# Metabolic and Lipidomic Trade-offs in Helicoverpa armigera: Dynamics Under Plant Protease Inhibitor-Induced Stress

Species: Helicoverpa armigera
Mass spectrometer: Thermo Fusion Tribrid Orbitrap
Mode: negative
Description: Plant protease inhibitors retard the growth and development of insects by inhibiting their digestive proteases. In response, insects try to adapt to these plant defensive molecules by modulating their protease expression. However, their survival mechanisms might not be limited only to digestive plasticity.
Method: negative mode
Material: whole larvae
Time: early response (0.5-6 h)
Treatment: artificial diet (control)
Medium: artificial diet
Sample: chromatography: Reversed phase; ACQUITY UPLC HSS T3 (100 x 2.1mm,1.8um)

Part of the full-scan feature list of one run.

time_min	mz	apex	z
7.08	383.3162	1.4e4	-
7.08	533.2342	1.1e4	-
7.08	649.4799	9.2e3	-
7.11	636.4061	2.8e4	1
7.11	873.5152	2.4e4	1
7.11	495.2959	1.8e4	-
7.11	474.2854	1.1e4	-
7.11	328.1681	1.0e4	-
7.11	541.3012	9.8e3	-
7.11	620.4109	9.3e3	-
7.11	531.2726	8.6e3	-
7.14	426.1711	5.7e4	1
7.14	397.1682	4.3e4	-
7.14	327.2537	4.3e4	1
7.14	361.1629	3.8e4	1
7.14	536.3717	3.3e4	-
7.14	646.4267	3.1e4	1
7.14	265.1477	2.5e4	-
7.14	379.1790	2.3e4	-
7.14	563.5041	2.1e4	-
7.14	236.1052	2.0e4	-
7.14	453.1296	1.7e4	-
7.14	505.3352	1.6e4	-
7.14	449.1608	1.5e4	-
7.14	457.1270	1.5e4	-
7.14	527.3375	1.3e4	-
7.14	410.1763	1.2e4	-
7.14	458.1293	1.2e4	-
7.14	329.1522	1.2e4	-
7.14	945.5718	1.1e4	-
7.14	553.1980	1.1e4	-
7.14	485.2101	1.0e4	-
7.14	996.5392	9.6e3	-
7.14	825.1475	8.7e3	-
7.17	609.4735	3.3e4	-
7.17	400.1474	2.3e4	-
7.17	459.1280	2.2e4	-
7.17	456.1287	2.1e4	-
7.17	407.1765	1.9e4	-
7.17	468.1817	1.6e4	-
7.17	928.5528	1.4e4	1
7.17	402.1444	8.7e3	-
7.17	536.1692	8.4e3	-
7.20	993.5938	8.4e4	1
7.20	983.5651	3.7e4	1
7.20	395.2435	3.5e4	1
7.20	433.3687	1.9e4	-
7.20	257.0516	1.1e4	-
7.20	575.3730	1.1e4	-
7.20	1010.5842	1.0e4	-
7.20	479.3735	9.8e3	-
7.20	310.1737	9.7e3	-
7.20	695.4112	8.8e3	-
7.23	625.3590	8.1e4	1
7.23	606.4453	5.4e4	-
7.23	819.2568	4.2e4	1
7.23	537.2784	2.3e4	1
7.23	432.3606	1.8e4	-
7.23	615.3299	1.6e4	1
7.23	619.4575	1.5e4	-
7.23	525.3347	1.5e4	-
7.23	605.2657	1.4e4	-
7.23	469.3448	1.4e4	-
7.23	1107.5706	1.3e4	1
7.23	564.2969	1.2e4	-
7.23	955.2310	1.2e4	-
7.23	642.3496	8.7e3	-
7.26	751.2693	5.3e4	1
7.26	840.5392	3.1e4	1
7.26	721.5370	3.1e4	-
7.26	675.4950	1.9e4	1
7.26	673.2532	1.7e4	1
7.26	463.3427	1.5e4	-
7.26	837.6277	1.0e4	-
7.26	741.2407	9.8e3	-
7.26	729.4709	9.8e3	1
7.26	809.2280	9.1e3	-
7.29	683.2819	8.3e4	1
7.29	349.2356	2.2e4	-
7.29	752.4868	1.6e4	1
7.29	456.2181	1.0e4	-
7.29	1023.2186	9.0e3	-
7.32	457.2259	6.5e4	1
7.32	887.2441	2.3e4	1
7.32	473.2206	9.5e3	-
7.32	440.2231	9.1e3	-
7.32	689.1727	8.6e3	-
7.35	371.9006	1.6e4	-
7.35	420.2962	8.7e3	-
7.35	465.3130	8.6e3	-
7.35	341.2330	8.5e3	-
7.35	511.3188	8.5e3	-
7.38	683.4744	9.6e3	-
7.41	559.3070	5.1e4	1
7.41	627.2943	2.4e4	1
7.41	695.5220	1.7e4	1
7.41	341.2692	1.7e4	-
7.41	695.2817	1.7e4	1
7.41	763.2690	1.4e4	-
7.41	423.3475	1.1e4	-
7.41	831.2567	1.0e4	-
7.44	825.1068	1.8e4	1
7.44	746.4978	1.6e4	-
7.44	725.8755	1.1e4	-
7.44	850.5442	9.0e3	1
7.44	899.2436	9.0e3	-
7.47	876.5600	1.9e4	-
7.47	784.8278	1.3e4	-
7.50	769.4985	2.5e4	-
7.50	837.4854	1.3e4	1
7.50	905.4723	1.1e4	1
7.50	808.8334	9.4e3	-
7.50	973.4599	8.5e3	-
7.53	718.8552	2.5e4	-
7.53	834.5501	1.7e4	1
7.53	722.5404	1.4e4	-
7.53	788.5080	1.3e4	-
7.53	637.4321	8.6e3	-
7.55	786.8427	1.7e4	-
7.55	296.8899	1.6e4	-
7.55	605.8874	1.6e4	-
7.55	877.5638	1.1e4	-
7.55	708.8264	1.1e4	-
7.55	313.2745	9.1e3	-
7.58	782.8307	2.5e4	-
7.58	461.3633	1.3e4	-
7.58	451.3427	9.4e3	-
7.61	481.3354	4.6e4	1
7.61	792.8594	3.7e4	-
7.61	716.8398	1.9e4	-
7.61	697.5380	1.8e4	1
7.61	685.5413	1.7e4	1
7.61	860.8466	1.5e4	-
7.61	522.9144	1.2e4	-
7.61	772.8021	1.1e4	-
7.61	776.8135	1.0e4	-
7.61	711.4604	9.0e3	-
7.64	687.5054	4.6e4	1
7.64	772.5141	3.6e4	1
7.64	775.5328	1.4e4	-
7.64	677.4767	9.6e3	-
7.64	651.3814	9.6e3	-
7.64	428.9610	8.4e3	-
7.67	723.5531	3.3e4	1
7.67	628.3212	1.1e4	-
7.70	925.5138	5.8e4	-
7.70	737.5210	3.7e4	1
7.70	493.3059	1.9e4	1
7.70	849.2471	1.1e4	-
7.70	683.5259	1.0e4	-
7.70	651.4955	9.4e3	-
7.70	1173.2099	8.4e3	-
7.73	1009.6604	6.3e4	1
7.73	687.2693	5.8e4	1
7.73	619.2819	5.6e4	1
7.73	493.3194	5.5e4	1
7.73	862.5817	5.2e4	1
7.73	755.2568	4.4e4	1
7.73	969.2476	3.9e4	-
7.73	1077.6477	3.6e4	1
7.73	1145.6352	2.9e4	1
7.73	691.2815	2.3e4	1
7.73	827.2567	1.7e4	1
7.73	577.2969	1.6e4	1
7.73	895.2438	1.5e4	-
7.73	646.3010	1.5e4	-
7.73	685.2620	1.1e4	-
7.73	493.3696	1.0e4	-
7.73	963.2302	9.5e3	1
7.76	987.6788	6.3e4	1
7.76	595.2924	4.2e4	1
7.76	553.3203	4.1e4	1
7.76	1037.2348	2.6e4	-
7.76	527.2812	2.5e4	-
7.76	891.2315	2.5e4	-
7.76	494.3165	2.2e4	-
7.76	759.2684	1.9e4	1
7.76	713.2723	1.7e4	-
7.76	623.2939	1.6e4	-
7.76	663.2800	1.3e4	-
7.76	781.2596	1.2e4	-
7.76	560.3325	1.1e4	-
7.76	1031.2172	9.7e3	-
7.76	1106.2257	8.9e3	-
7.79	901.2603	7.1e4	1
7.79	578.3131	4.5e4	1
7.79	823.2442	3.1e4	1
7.79	397.3320	1.7e4	-
7.79	645.2845	1.2e4	1
7.79	893.2282	8.6e3	-
7.82	689.2651	1.8e4	-
7.82	929.5790	1.5e4	-
7.82	631.3059	1.4e4	-
7.85	926.5379	1.1e4	1
7.85	714.2895	1.0e4	-
7.85	507.3509	9.4e3	-
7.88	946.4908	3.5e4	-
7.88	770.4981	2.9e4	1
7.88	494.3566	2.5e4	1
7.88	493.3012	1.0e4	-
